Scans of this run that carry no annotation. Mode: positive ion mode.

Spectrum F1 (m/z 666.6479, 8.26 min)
intense (50-100%): 631.5621 666.6450. faint (0-15%): 264.2697 311.2982 337.2770 369.3351 369.3519 447.3860 630.6179 630.6381 648.6279 648.6493 649.5676.

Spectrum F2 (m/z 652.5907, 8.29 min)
intense (50-100%): 617.5527. moderate (15-50%): 652.5902. faint (0-15%): 339.2808 339.2966 353.3029 634.6241.

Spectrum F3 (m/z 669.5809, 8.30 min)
intense (50-100%): 669.5744. faint (0-15%): 59.0614 633.6436.

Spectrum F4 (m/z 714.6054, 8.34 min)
intense (50-100%): 369.3490 714.6000. faint (0-15%): 697.5756.

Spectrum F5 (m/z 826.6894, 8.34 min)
intense (50-100%): 184.0723 815.7032. moderate (15-50%): 778.6164. faint (0-15%): 614.6237 643.6041 654.6017 654.6313 767.5170 816.7084.

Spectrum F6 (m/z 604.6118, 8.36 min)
intense (50-100%): 604.6050. moderate (15-50%): 264.2678. faint (0-15%): 88.1137 252.2681 282.2908 586.5810 586.5988.

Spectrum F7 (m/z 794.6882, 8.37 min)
intense (50-100%): 794.6906. moderate (15-50%): 184.0726 264.2650. faint (0-15%): 252.2689 503.4122 614.6246 616.6295 632.6335 653.5500 735.5159 792.1519.

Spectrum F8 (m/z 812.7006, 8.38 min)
intense (50-100%): 184.0730 794.6893. moderate (15-50%): 264.2681 632.6358. faint (0-15%): 185.0766 614.6260 616.6309 629.5406 650.6551.

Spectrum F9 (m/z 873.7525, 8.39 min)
intense (50-100%): 815.7011. moderate (15-50%): 184.0741 873.7412. faint (0-15%): 814.5742 814.6013.

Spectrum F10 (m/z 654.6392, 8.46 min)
intense (50-100%): 654.6378. moderate (15-50%): 636.6329. faint (0-15%): 184.0732 300.2864 339.2904 355.2851 381.3070 383.3135 409.3302 409.3529 411.3536 437.3606 465.3999 495.4305 521.4564 549.4708 549.4938 577.5204 606.6100 618.6148 619.5757 637.5760.

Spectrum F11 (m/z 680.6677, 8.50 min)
intense (50-100%): 383.3183 407.3165 575.5045 663.4550. moderate (15-50%): 495.2729 551.3293 607.3985 680.6666. faint (0-15%): 59.0623 263.2333 369.3552 379.2882 381.3020 409.3357 435.3454 547.4758 663.5508 663.5818.

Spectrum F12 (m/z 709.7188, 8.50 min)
intense (50-100%): 709.7260. moderate (15-50%): 88.1145 604.6030. faint (0-15%): 59.0594 59.0662 236.2340 370.3455 604.5828 622.6064.

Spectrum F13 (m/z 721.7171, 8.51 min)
intense (50-100%): 369.3580 370.3536 580.5403 604.6143 622.6116. moderate (15-50%): 59.0627 321.2121 451.2227 580.5157 604.5800 620.6199 661.5112 703.5684. faint (0-15%): 59.0711 236.2370 236.2535 264.2741 580.5671 586.5936 606.5567 661.4944 661.5279.

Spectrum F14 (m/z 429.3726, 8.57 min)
intense (50-100%): 429.3686. moderate (15-50%): 73.0292 165.0886 272.1566. faint (0-15%): 102.1264.

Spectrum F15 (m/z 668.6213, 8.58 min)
intense (50-100%): 633.5758 633.6000. moderate (15-50%): 339.2881 369.3376 650.6433. faint (0-15%): 265.2609 282.2788 300.2908 337.2840 369.0835 397.3277 651.3587.

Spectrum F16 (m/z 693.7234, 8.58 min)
intense (50-100%): 630.6171 693.7207. moderate (15-50%): 88.1134 262.2480 606.6245 620.5460 658.5791 658.6026. faint (0-15%): 102.1321 337.2723 338.2853 606.4385 648.6313 648.6509 675.6520.

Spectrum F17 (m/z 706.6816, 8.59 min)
intense (50-100%): 706.6852. moderate (15-50%): 407.3148 409.3300 411.3438 601.5250 689.5702. faint (0-15%): 59.0628 184.0787 333.2750 339.2927 409.3597 411.3616 433.3217 433.3384 461.3643 489.3876 517.4260 547.4730 573.5042 630.6265 671.5697 689.5881.

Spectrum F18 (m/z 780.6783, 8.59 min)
intense (50-100%): 597.4861 721.4794. moderate (15-50%): 184.0710 575.5112 780.6893. faint (0-15%): 146.9806 361.2847 479.3714 507.3994 577.5131 745.6372.

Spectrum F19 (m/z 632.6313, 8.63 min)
intense (50-100%): 632.6366. moderate (15-50%): 266.2854 614.6316. faint (0-15%): 97.0991 242.1624 263.2515 264.2671 284.2919 294.2138 366.3817.

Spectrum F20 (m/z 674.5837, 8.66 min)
intense (50-100%): 674.5885. faint (0-15%): 657.4862.

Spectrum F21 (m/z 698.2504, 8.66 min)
intense (50-100%): 369.3538. moderate (15-50%): 221.0842 369.1174 370.3539 663.5567 663.5826 698.2549. faint (0-15%): 147.0632 161.1344 207.0271 243.2114 281.0447 281.0623 293.2160 295.2284 313.2397 645.5615 680.5581 681.2336.

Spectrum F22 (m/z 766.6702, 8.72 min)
intense (50-100%): 766.6710. moderate (15-50%): 88.1131. faint (0-15%): 184.0738 581.5393 625.5184 684.6066 706.5103 749.5162 764.1895.

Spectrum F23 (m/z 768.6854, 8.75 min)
intense (50-100%): 768.6860. moderate (15-50%): 88.1133. faint (0-15%): 89.1154 184.0708 282.2791 310.2975 310.3158 361.2802 370.3535 389.3063 467.3771 495.4100 579.5373 766.2216.

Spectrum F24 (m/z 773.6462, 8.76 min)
intense (50-100%): 773.6375. faint (0-15%): 124.9985 184.0728 517.3721.

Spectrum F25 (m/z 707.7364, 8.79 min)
intense (50-100%): 707.7336. moderate (15-50%): 88.1128. faint (0-15%): 123.1186 185.0748 336.2157 367.3327 386.3474 410.3255 413.2728 524.4938 602.6228 620.6320 648.5573 672.6010 690.5946 690.6213.

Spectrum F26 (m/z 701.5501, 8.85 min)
intense (50-100%): 701.5474. moderate (15-50%): 333.2121.

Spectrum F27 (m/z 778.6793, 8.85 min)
intense (50-100%): 743.6273 778.6685. moderate (15-50%): 88.1130. faint (0-15%): 100.1167 102.1249 116.1426 221.0481 425.3245 432.3616 473.3349 479.3473 547.4547 547.4840 551.4905 575.4976 575.5266 595.4691 719.4692 720.5751 725.5887 761.6382.

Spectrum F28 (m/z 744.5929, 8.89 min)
intense (50-100%): 744.5837. moderate (15-50%): 184.0720 310.3115 337.2749. faint (0-15%): 163.1537 197.0831 285.2410 308.2990 311.3099 339.2779 339.2857 369.3455 471.3521 473.3470 521.4538 521.4669 603.5301 603.5513 709.4896 709.5215 726.5577 727.5744.

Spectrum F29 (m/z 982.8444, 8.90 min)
intense (50-100%): 88.1121 604.5352 947.7874. moderate (15-50%): 184.0764 603.5311 603.5533 605.5358 665.4925 665.5328 691.5327 881.7026 881.7321 922.5952 929.7944 947.7543 965.6910 965.7437. faint (0-15%): 283.1994 700.4787 900.6934 922.5374 922.7646.

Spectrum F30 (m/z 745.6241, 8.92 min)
intense (50-100%): 745.6186. faint (0-15%): 59.0653 184.0761 369.3474 370.3490 522.4459 604.5378.

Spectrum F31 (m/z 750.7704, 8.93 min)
intense (50-100%): 88.1126 633.6380. moderate (15-50%): 264.2655 615.6290 632.6375 651.6485. faint (0-15%): 59.0627 252.2760 265.2774 369.3566 609.5157 614.6471 650.6456 690.5325 715.5802.

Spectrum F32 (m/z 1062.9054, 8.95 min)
intense (50-100%): 672.6295. moderate (15-50%): 413.2769 1045.8416. faint (0-15%): 1045.8632 1062.9136.

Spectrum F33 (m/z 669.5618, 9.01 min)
intense (50-100%): 369.3540 669.5645. faint (0-15%): 161.1336 259.2334 279.0916 301.2151 367.3364.

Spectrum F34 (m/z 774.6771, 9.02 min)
intense (50-100%): 371.1344 774.6821. moderate (15-50%): 88.1110 184.0750 221.0858 222.0834 384.2676 689.5704. faint (0-15%): 185.0841 281.0515.

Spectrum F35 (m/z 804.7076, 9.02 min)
intense (50-100%): 413.2667 414.2717. moderate (15-50%): 184.0748 621.4779. faint (0-15%): 88.1127 493.4179 575.5036 601.5023 745.4786.

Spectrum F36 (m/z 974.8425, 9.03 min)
intense (50-100%): 974.8311. faint (0-15%): 88.1134 89.1200 765.5664 892.6880 956.7103.

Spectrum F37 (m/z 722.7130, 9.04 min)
intense (50-100%): 369.3552 425.3652 722.7102. moderate (15-50%): 59.0626 370.3505 463.3815 477.3896 505.4253 575.5103 687.6224. faint (0-15%): 371.3618 437.3727 439.3810 451.3795 519.4475 535.4706 547.4498 561.4843 589.5147 607.5645 705.4995 705.5903.

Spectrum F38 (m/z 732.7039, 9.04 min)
intense (50-100%): 732.7020. moderate (15-50%): 184.0742 547.3434. faint (0-15%): 88.1155 89.0622 120.9900 120.9985 133.0862 185.0713 193.0191 341.2668 369.3470 369.3566 370.3447 370.3653 371.3697 549.4926 674.6441 715.5778 715.6129.

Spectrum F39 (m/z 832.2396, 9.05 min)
intense (50-100%): 832.2465. moderate (15-50%): 184.0729 355.0684 429.0845. faint (0-15%): 147.0627 221.0857 266.9947 281.0503 326.9736 341.0202 400.9801 415.0364 503.1101 503.1243 577.1312 815.6830.

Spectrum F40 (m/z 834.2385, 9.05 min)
intense (50-100%): 834.2426. faint (0-15%): 281.0494 355.0619 355.0771 355.0914 356.0709 357.0583 357.0743 650.5807 817.6995.

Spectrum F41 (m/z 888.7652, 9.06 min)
intense (50-100%): 853.7331 888.7613. moderate (15-50%): 597.4914. faint (0-15%): 573.4869 575.5052.

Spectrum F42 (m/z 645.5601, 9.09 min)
intense (50-100%): 369.3537 645.5649. moderate (15-50%): 277.2137 367.3436 459.2724. faint (0-15%): 135.1189 177.1683 215.1792 273.2554 287.2792.

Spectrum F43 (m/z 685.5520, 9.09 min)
intense (50-100%): 468.4125 685.5560. moderate (15-50%): 411.3490 412.3506 439.3802 440.3850 467.4094. faint (0-15%): 183.1719 317.2115 369.3511 383.3222 411.3675 495.4431 496.4452 496.4630 523.4750 524.4692.

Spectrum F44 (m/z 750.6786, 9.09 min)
intense (50-100%): 88.1124. moderate (15-50%): 709.3857. faint (0-15%): 369.3605 387.2798 453.3782 470.3630 491.3940 547.4709 609.5145.

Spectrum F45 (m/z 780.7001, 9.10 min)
intense (50-100%): 721.4771 780.6985. moderate (15-50%): 597.4866. faint (0-15%): 88.1133 102.1268 184.0728 223.0402 237.0328 262.2603 390.2394 475.3376 507.4071 521.4532 549.4888 575.5019 577.5099 679.5504 745.5832 745.6228 745.6542 778.0773.

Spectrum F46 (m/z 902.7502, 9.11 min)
intense (50-100%): 902.7552. moderate (15-50%): 587.4926 843.6098 867.7470. faint (0-15%): 88.1116 184.0759 575.4891 577.5161 585.4554 601.5054 603.4387 603.4692 605.4780 618.2413 629.4792 629.4958 629.5312 697.6428 843.6279 843.6427 867.6750 885.7231.

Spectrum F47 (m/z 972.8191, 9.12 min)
intense (50-100%): 972.8326. faint (0-15%): 88.1205 102.1285 847.5449.

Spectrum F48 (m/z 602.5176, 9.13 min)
intense (50-100%): 602.5106. moderate (15-50%): 88.1129. faint (0-15%): 212.1117 525.2384 585.4489.

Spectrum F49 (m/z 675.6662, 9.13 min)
intense (50-100%): 640.6307. moderate (15-50%): 360.3535. faint (0-15%): 675.6666.

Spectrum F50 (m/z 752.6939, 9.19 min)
intense (50-100%): 88.1127. moderate (15-50%): 361.2423 361.2801 362.2393 546.4670 611.5436. faint (0-15%): 59.0639 89.1173 383.1699 552.5034 611.5175.

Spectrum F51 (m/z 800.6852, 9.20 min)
intense (50-100%): 184.0742 392.2939 740.6215 800.6924. moderate (15-50%): 149.0231 391.2859 392.2766 393.2981 722.6154 740.5654. faint (0-15%): 71.0895 124.9953 321.2647 393.2771 740.6480.

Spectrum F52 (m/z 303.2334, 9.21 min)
intense (50-100%): 303.2343. faint (0-15%): 105.0740 109.1021 117.0670 129.0762 141.0676 145.1042 157.1053 159.1126 173.1389.

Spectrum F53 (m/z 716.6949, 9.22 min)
intense (50-100%): 716.6951. moderate (15-50%): 59.0632. faint (0-15%): 282.2793 337.2714 575.4978 642.6508 714.4087.

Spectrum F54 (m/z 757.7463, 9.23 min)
intense (50-100%): 757.7485. moderate (15-50%): 100.1129 337.2429 338.2458 697.5944. faint (0-15%): 83.0860 184.0738 397.2881 398.2952 417.2999 696.5843 697.6542.

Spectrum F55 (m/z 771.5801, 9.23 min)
intense (50-100%): 771.5826. moderate (15-50%): 431.2808 711.5547. faint (0-15%): 352.2240 640.6257.

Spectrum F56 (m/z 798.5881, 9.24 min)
intense (50-100%): 391.2835. moderate (15-50%): 149.0247 575.4984 798.5841. faint (0-15%): 184.0695 279.1613 501.4062 502.4885 525.4011.

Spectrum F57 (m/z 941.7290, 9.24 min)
intense (50-100%): 941.7241. moderate (15-50%): 906.7671. faint (0-15%): 576.4874 577.5173 601.5235 602.5020 603.5230 603.5867 604.5410 624.5173 649.5248 650.5322 661.4785 905.7183 905.7725 906.6998 924.7492.

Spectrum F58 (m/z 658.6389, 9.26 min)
intense (50-100%): 640.6311. moderate (15-50%): 658.6482. faint (0-15%): 360.3535.

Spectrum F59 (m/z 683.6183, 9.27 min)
intense (50-100%): 369.3540 370.3568. moderate (15-50%): 367.3411 368.3416 648.5897. faint (0-15%): 135.1171 161.1309 280.2287 647.6021 648.5580.

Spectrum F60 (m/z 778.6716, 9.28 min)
intense (50-100%): 778.6712. moderate (15-50%): 743.6267. faint (0-15%): 100.1138 193.0176 221.0484 237.0397 332.1548 369.3534 461.2947 473.3298 696.6010 701.5954 718.5896 725.6258 761.6356 761.6755.

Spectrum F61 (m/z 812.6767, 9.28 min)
intense (50-100%): 812.6810. moderate (15-50%): 184.0723 491.4099. faint (0-15%): 287.2441 337.2869 493.4334 515.4035 517.4249 519.4241 519.4527 539.4254 545.4673 547.4722 595.4814 597.4866 601.5283 623.5005 627.5577 759.5775 794.5327 795.6391 795.6776.

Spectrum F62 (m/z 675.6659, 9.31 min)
intense (50-100%): 640.6313. moderate (15-50%): 360.3539. faint (0-15%): 675.6683.

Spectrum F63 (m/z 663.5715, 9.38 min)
intense (50-100%): 369.3521 663.5737. moderate (15-50%): 295.2267. faint (0-15%): 135.1162 161.1322 243.2083 259.2456 277.2213 495.2660 495.2853 551.3246 607.3725.

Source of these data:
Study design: Study of how chronic exercise training and an acute exercise session affect metabolic risk factors and adipose tissue in overweight adults. Adipose tissue was sampled before and one hour after a 1 h exercise session. Pooled plasma, lipid standards and experiment pools serve as controls.
Run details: method: QTOF positive mode; run type: pooled QC
Title: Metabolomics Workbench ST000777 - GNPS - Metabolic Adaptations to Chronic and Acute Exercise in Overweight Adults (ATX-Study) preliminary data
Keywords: Metabolomics Workbench, ST000777, MS analysis
